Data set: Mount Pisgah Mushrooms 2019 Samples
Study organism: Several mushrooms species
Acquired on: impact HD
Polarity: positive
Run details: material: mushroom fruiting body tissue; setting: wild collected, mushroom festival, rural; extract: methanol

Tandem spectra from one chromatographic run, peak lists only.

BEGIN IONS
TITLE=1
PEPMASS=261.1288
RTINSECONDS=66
84.013 32
86.068 14
93.040 5
99.992 7
105.042 14
106.038 5
115.029 5
117.044 11
124.993 5
127.006 100
128.008 13
129.041 7
131.059 11
133.040 8
141.042 5
142.025 12
145.040 27
152.080 8
159.059 9
163.051 8
170.056 7
171.000 5
177.069 8
186.084 27
187.057 13
191.048 9
193.061 5
END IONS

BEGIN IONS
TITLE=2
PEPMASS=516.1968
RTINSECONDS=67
127.006 58
128.010 7
145.020 16
184.069 15
185.078 47
186.082 13
205.067 7
269.044 5
367.124 6
377.113 11
395.120 45
413.133 20
415.131 5
439.103 5
472.206 100
473.211 20
474.219 6
516.194 5
END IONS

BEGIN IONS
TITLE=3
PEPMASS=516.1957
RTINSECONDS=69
127.007 44
145.020 5
171.000 5
184.069 16
185.077 21
186.084 11
244.074 4
377.114 6
378.107 6
395.114 19
396.119 11
413.130 7
454.308 7
472.205 100
473.210 31
474.211 13
516.198 7
END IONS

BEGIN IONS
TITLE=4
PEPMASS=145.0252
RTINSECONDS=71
113.003 5
128.023 100
END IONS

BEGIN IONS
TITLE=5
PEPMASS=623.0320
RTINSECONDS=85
125.965 4
287.935 5
289.932 6
290.914 5
331.942 12
333.936 5
351.951 9
353.945 6
393.963 23
413.971 16
415.965 14
455.981 18
457.976 7
475.989 22
477.983 33
478.983 5
540.003 100
541.005 9
558.013 26
559.017 4
623.031 100
END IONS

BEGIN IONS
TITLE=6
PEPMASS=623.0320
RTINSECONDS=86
289.930 4
331.942 9
351.951 8
373.955 4
393.962 19
413.971 10
415.964 10
455.984 15
457.978 7
475.989 19
477.984 34
540.003 84
541.004 7
558.014 26
623.031 100
END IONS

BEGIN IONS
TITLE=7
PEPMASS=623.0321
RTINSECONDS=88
269.922 5
287.934 4
289.930 8
331.943 11
351.951 8
353.947 5
373.956 5
393.964 22
395.958 5
413.969 13
415.968 12
455.983 18
457.978 7
475.990 20
477.985 33
478.983 5
540.004 90
541.006 9
558.015 30
623.031 100
END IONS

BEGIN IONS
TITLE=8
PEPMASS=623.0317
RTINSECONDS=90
269.920 6
289.931 6
290.915 4
331.943 12
351.950 6
353.946 4
373.956 4
393.962 23
395.960 5
413.968 10
415.966 15
455.982 18
457.978 6
475.989 22
477.985 38
540.003 100
541.006 10
558.016 33
623.031 99
END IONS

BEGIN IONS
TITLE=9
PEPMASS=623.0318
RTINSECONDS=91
289.928 7
290.914 4
331.943 8
351.949 10
393.962 14
413.971 11
415.966 12
455.983 17
475.989 22
477.983 31
540.003 96
541.006 11
558.015 30
623.032 100
END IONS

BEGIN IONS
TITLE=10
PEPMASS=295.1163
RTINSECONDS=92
84.015 14
95.057 6
103.027 8
107.020 6
120.055 100
121.058 7
130.023 5
131.024 12
136.050 5
149.037 6
166.063 15
186.072 13
232.082 6
278.087 6
END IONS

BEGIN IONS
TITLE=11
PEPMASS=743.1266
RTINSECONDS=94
105.042 17
122.069 23
175.009 6
622.027 100
623.033 21
644.007 6
END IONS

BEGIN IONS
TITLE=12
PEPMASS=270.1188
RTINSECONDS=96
82.034 5
92.020 4
110.032 59
111.016 12
127.035 4
128.043 13
136.037 8
138.030 60
139.015 18
144.043 4
147.056 10
154.977 6
156.042 100
157.045 8
161.074 5
170.020 4
178.103 8
188.091 5
206.099 9
216.082 4
224.112 8
270.120 4
END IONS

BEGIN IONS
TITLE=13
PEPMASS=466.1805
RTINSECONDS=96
99.026 28
112.012 6
113.070 10
125.068 6
127.024 9
128.027 6
130.024 68
131.023 11
136.014 9
145.037 95
146.047 6
153.042 8
159.074 6
159.984 10
177.012 100
177.995 26
179.005 11
181.038 13
195.025 25
199.053 38
211.053 8
231.023 7
239.052 7
249.040 9
257.062 7
274.083 11
288.049 14
306.066 8
END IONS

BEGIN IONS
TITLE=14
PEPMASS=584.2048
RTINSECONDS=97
118.005 5
147.035 23
148.033 5
149.026 7
149.051 14
177.013 11
181.029 8
199.054 6
208.986 5
222.055 10
231.025 16
232.030 7
254.049 6
290.051 4
293.083 6
325.087 100
326.090 27
327.083 10
335.067 4
379.099 7
437.140 9
438.126 4
454.131 22
455.144 7
558.010 4
566.193 7
END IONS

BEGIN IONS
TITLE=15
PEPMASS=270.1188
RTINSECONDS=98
82.035 6
83.018 4
92.020 7
105.041 4
110.032 62
111.019 9
111.036 4
127.036 8
128.043 5
138.030 69
139.015 14
156.042 100
157.044 6
161.073 5
188.087 10
206.099 11
270.120 5
END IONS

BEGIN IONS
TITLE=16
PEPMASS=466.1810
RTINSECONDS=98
99.027 25
127.023 19
130.024 71
131.022 9
136.016 6
145.037 73
146.044 10
149.013 8
153.042 16
159.067 5
159.986 12
177.012 100
177.995 19
179.007 13
179.993 6
181.040 20
195.023 17
199.051 39
231.027 21
249.040 8
256.081 6
274.086 5
288.050 10
306.062 9
END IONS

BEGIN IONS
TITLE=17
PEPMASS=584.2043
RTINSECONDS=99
118.006 7
130.007 10
147.035 42
149.051 17
177.011 17
185.018 5
199.051 10
202.092 5
222.055 8
231.025 34
254.048 11
259.057 6
288.049 7
308.066 5
325.088 100
326.090 11
327.091 11
328.095 5
362.075 6
379.101 12
436.128 9
437.149 19
454.128 25
455.134 6
558.013 6
566.193 13
567.193 6
584.211 6
END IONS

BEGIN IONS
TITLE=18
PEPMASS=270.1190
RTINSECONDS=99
82.033 4
92.020 6
93.004 4
110.032 66
111.017 11
127.039 5
128.044 8
138.030 59
139.016 11
156.042 100
157.045 5
161.073 6
188.087 8
189.071 5
206.100 5
216.085 5
224.109 8
270.118 4
END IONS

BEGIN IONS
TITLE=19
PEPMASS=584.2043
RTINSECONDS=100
118.005 10
130.024 5
147.034 21
149.049 18
177.011 20
179.012 10
181.029 10
199.054 7
208.986 7
231.026 20
254.051 13
259.093 6
288.047 10
293.089 7
306.058 8
307.074 10
308.066 7
325.088 100
326.087 17
327.087 13
379.101 10
436.124 11
437.145 13
454.143 23
455.143 17
558.012 10
566.197 15
584.203 12
END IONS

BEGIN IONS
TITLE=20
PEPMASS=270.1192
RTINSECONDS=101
82.036 4
92.020 7
110.033 76
111.017 8
111.035 6
126.029 6
127.036 8
133.076 7
136.036 5
136.969 5
138.030 78
139.015 14
147.059 9
156.042 100
157.047 11
160.087 5
161.072 5
178.100 6
188.088 6
206.099 8
217.066 4
224.108 9
270.117 6
END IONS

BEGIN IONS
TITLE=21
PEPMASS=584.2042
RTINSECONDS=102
145.038 9
147.035 35
149.051 11
177.013 13
181.022 11
199.055 9
208.982 5
222.057 6
231.026 34
259.096 10
261.107 5
325.091 100
326.097 9
327.083 7
362.079 10
437.147 15
438.152 6
454.135 26
455.157 7
509.167 7
558.027 11
566.192 13
567.203 6
END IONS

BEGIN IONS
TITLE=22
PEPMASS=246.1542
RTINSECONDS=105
84.998 100
86.002 14
144.077 5
187.078 14
END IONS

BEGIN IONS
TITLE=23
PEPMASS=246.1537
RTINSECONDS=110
84.998 100
86.000 4
144.077 11
187.077 17
246.155 10
END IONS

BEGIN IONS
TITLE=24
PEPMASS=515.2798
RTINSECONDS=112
70.034 9
133.033 5
159.089 33
187.087 15
213.068 16
230.096 100
231.099 14
286.165 5
END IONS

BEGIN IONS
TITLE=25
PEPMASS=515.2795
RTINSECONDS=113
70.032 6
72.049 6
133.034 8
159.089 36
187.088 30
213.067 16
230.096 100
231.097 8
232.103 4
END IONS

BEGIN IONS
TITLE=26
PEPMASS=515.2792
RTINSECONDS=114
70.033 6
133.036 7
159.090 43
187.088 24
209.062 6
213.070 11
230.097 100
231.097 12
453.305 5
END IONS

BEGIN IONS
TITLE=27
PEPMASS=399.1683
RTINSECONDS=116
130.024 56
148.051 6
156.042 5
175.057 6
176.049 7
189.070 7
192.045 5
194.062 23
204.047 10
217.064 9
222.058 100
223.058 9
224.106 8
239.084 10
240.069 7
250.057 29
254.104 6
267.079 10
268.069 14
272.107 5
273.091 13
285.096 23
300.112 5
318.125 5
328.102 7
363.142 5
381.154 7
399.171 20
END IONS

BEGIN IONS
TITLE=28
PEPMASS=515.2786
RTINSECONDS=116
70.033 5
72.049 7
133.036 6
159.090 34
187.087 27
213.069 13
230.097 100
231.098 12
329.171 4
END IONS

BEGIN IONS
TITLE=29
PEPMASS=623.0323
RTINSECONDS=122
289.929 5
331.945 9
333.939 4
351.951 6
353.946 5
393.964 21
395.960 5
413.969 10
415.966 15
455.981 18
457.979 6
475.989 19
477.984 31
540.003 85
541.005 10
558.014 33
559.020 5
623.031 100
END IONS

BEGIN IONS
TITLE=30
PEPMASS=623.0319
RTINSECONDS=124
289.931 6
290.912 4
331.945 12
333.942 4
351.949 8
353.944 4
373.955 5
393.965 21
413.969 14
415.966 14
455.983 15
457.980 6
475.989 18
477.985 33
540.004 91
541.005 9
558.015 31
623.032 100
END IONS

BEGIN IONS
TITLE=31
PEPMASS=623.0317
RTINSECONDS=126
289.930 6
290.913 4
329.947 4
331.942 10
351.950 8
353.945 5
373.956 5
393.964 21
395.964 4
413.969 12
415.966 13
455.981 21
457.979 5
475.988 19
477.985 32
540.004 87
541.008 11
558.016 31
559.017 4
623.031 100
END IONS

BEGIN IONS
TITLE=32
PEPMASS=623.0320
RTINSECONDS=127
287.933 4
289.929 5
290.915 4
331.944 11
351.949 6
393.964 20
413.971 12
415.965 14
455.981 19
457.980 5
475.989 21
477.983 35
540.004 98
541.008 10
558.015 31
623.032 100
END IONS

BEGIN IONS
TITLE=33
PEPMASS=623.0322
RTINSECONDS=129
269.921 5
289.930 7
331.941 11
351.951 6
373.956 5
393.963 22
413.970 14
415.967 12
455.983 17
457.971 5
475.989 19
477.985 33
540.003 94
541.006 8
558.016 32
623.033 100
END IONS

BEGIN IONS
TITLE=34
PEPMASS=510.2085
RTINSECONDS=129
99.027 17
127.025 7
130.025 30
145.037 100
153.042 9
177.012 38
177.996 13
181.042 14
195.024 14
199.052 34
231.025 8
256.077 17
274.089 13
278.127 8
288.050 8
306.065 13
381.158 9
END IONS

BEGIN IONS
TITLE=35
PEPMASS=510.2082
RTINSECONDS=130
84.014 5
99.027 31
127.024 12
130.025 49
131.023 7
145.036 100
153.043 17
159.981 6
177.012 62
177.996 13
181.041 18
195.025 19
199.052 49
200.057 5
211.051 5
231.029 8
256.076 19
274.089 19
275.091 5
278.126 9
288.047 7
306.067 7
381.160 5
END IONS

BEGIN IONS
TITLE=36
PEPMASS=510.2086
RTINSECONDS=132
99.026 25
130.023 44
145.037 100
146.040 9
153.043 10
154.024 5
177.010 47
177.994 13
181.039 10
195.025 12
199.051 32
200.054 10
211.054 7
217.067 6
231.027 4
256.077 9
274.087 16
278.127 11
288.049 6
290.064 5
306.061 5
363.141 5
381.160 7
END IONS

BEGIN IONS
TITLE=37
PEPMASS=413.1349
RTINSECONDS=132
136.037 100
137.039 6
162.018 88
163.022 6
281.086 38
282.090 4
END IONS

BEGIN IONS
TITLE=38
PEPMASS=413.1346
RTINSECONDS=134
136.037 100
137.039 9
162.018 70
281.085 28
END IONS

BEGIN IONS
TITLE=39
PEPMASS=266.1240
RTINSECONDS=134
84.998 100
91.024 4
105.007 26
105.042 4
120.054 4
123.017 6
127.005 12
136.038 6
144.078 14
207.046 8
266.125 9
END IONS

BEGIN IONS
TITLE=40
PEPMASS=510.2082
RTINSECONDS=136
99.026 15
127.024 8
130.024 38
145.036 100
146.037 7
153.042 5
177.011 28
177.996 9
181.041 9
195.023 12
199.052 24
211.054 4
217.064 5
239.046 4
256.075 13
274.089 16
278.129 5
306.062 8
END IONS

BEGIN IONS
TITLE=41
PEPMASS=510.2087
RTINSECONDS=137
99.027 22
127.024 6
130.025 39
145.037 100
146.039 7
153.043 8
177.012 40
177.995 9
181.041 6
195.024 14
199.052 34
231.026 5
256.079 8
274.090 11
278.126 5
288.051 5
306.063 4
END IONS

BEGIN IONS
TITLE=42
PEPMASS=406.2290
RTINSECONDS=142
67.021 10
69.036 6
85.034 14
86.030 41
95.018 10
97.037 6
98.067 15
113.032 35
113.079 9
114.031 9
115.045 5
129.081 5
131.055 12
131.092 15
149.069 8
157.037 4
158.095 12
159.093 14
176.106 30
243.158 7
244.113 14
261.129 7
261.166 100
262.170 16
323.183 6
337.196 4
340.191 5
404.249 6
END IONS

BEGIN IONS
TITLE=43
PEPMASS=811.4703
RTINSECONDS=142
86.029 7
145.036 2
160.110 2
176.106 8
244.116 3
245.171 11
261.166 37
262.171 5
419.238 2
533.318 3
534.317 2
681.407 3
682.414 2
793.453 3
811.469 100
END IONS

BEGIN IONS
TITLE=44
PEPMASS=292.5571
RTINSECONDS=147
105.005 9
125.999 72
127.003 10
133.002 17
134.008 8
148.999 12
150.007 15
157.041 7
161.000 18
162.005 8
170.052 47
176.999 8
185.076 95
186.083 16
187.074 6
189.067 7
211.066 7
225.037 9
226.045 100
227.047 19
229.070 18
253.032 15
254.042 43
255.050 7
258.017 7
275.031 14
282.038 74
283.041 17
END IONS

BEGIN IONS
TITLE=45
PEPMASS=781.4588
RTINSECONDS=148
86.029 2
113.082 2
146.094 4
159.039 2
174.975 2
176.109 9
231.153 13
232.152 3
245.171 17
246.179 4
261.166 24
262.170 2
488.257 2
636.339 3
644.025 2
651.415 2
652.397 2
667.382 4
781.461 100
END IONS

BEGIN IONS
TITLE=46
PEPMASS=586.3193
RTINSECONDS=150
102.064 5
129.077 5
145.037 9
159.090 26
167.058 8
184.084 8
187.050 12
187.087 28
201.103 5
204.078 19
212.084 33
213.070 4
283.128 7
284.112 27
286.169 6
301.138 100
302.141 16
324.090 8
400.213 5
558.013 5
END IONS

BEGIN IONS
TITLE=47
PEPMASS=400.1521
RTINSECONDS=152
85.035 12
86.029 50
98.068 25
113.079 15
130.024 15
131.056 15
139.013 13
142.098 15
143.093 13
148.050 18
155.035 22
156.042 21
160.111 22
176.049 19
189.071 13
194.063 41
204.047 24
212.071 12
222.059 94
223.061 16
240.070 58
244.112 14
245.169 89
250.055 30
268.066 22
286.078 100
354.145 18
400.151 40
END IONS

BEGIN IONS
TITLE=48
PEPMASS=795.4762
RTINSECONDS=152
86.029 5
113.080 2
160.110 7
176.106 2
200.110 2
244.114 2
245.170 34
246.173 7
261.165 12
262.169 2
517.320 2
518.322 1
533.313 2
648.383 2
665.412 3
681.407 3
682.406 2
777.463 4
778.471 2
793.465 1
795.475 100
END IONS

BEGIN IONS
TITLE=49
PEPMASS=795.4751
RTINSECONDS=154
86.029 6
113.079 1
131.055 1
131.092 1
160.111 4
176.107 3
200.105 1
227.157 2
244.113 2
245.170 29
246.173 4
261.165 19
262.169 4
533.314 4
534.315 2
648.384 1
665.410 2
681.405 4
682.405 1
777.464 4
778.469 2
793.458 1
795.475 100
END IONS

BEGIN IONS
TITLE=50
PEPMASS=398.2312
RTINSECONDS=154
69.037 16
86.030 41
97.035 13
98.067 11
113.033 17
113.080 17
114.029 13
115.047 16
131.056 25
131.093 15
142.098 26
157.038 8
159.094 11
160.111 32
176.107 12
227.158 16
244.112 29
245.133 11
245.170 100
246.170 13
261.166 28
281.057 14
309.052 31
327.065 48
345.077 21
380.218 9
386.233 8
389.222 9
END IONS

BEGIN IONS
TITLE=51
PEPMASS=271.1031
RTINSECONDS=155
83.018 12
91.025 8
97.036 20
105.042 16
109.037 12
111.016 56
119.059 24
128.036 10
129.032 7
129.042 8
133.076 12
135.055 7
137.070 9
139.014 100
143.061 18
147.056 24
157.028 10
161.073 68
162.077 10
171.058 17
175.053 16
179.085 29
189.071 49
190.074 10
199.056 10
207.083 24
217.068 17
225.094 10
END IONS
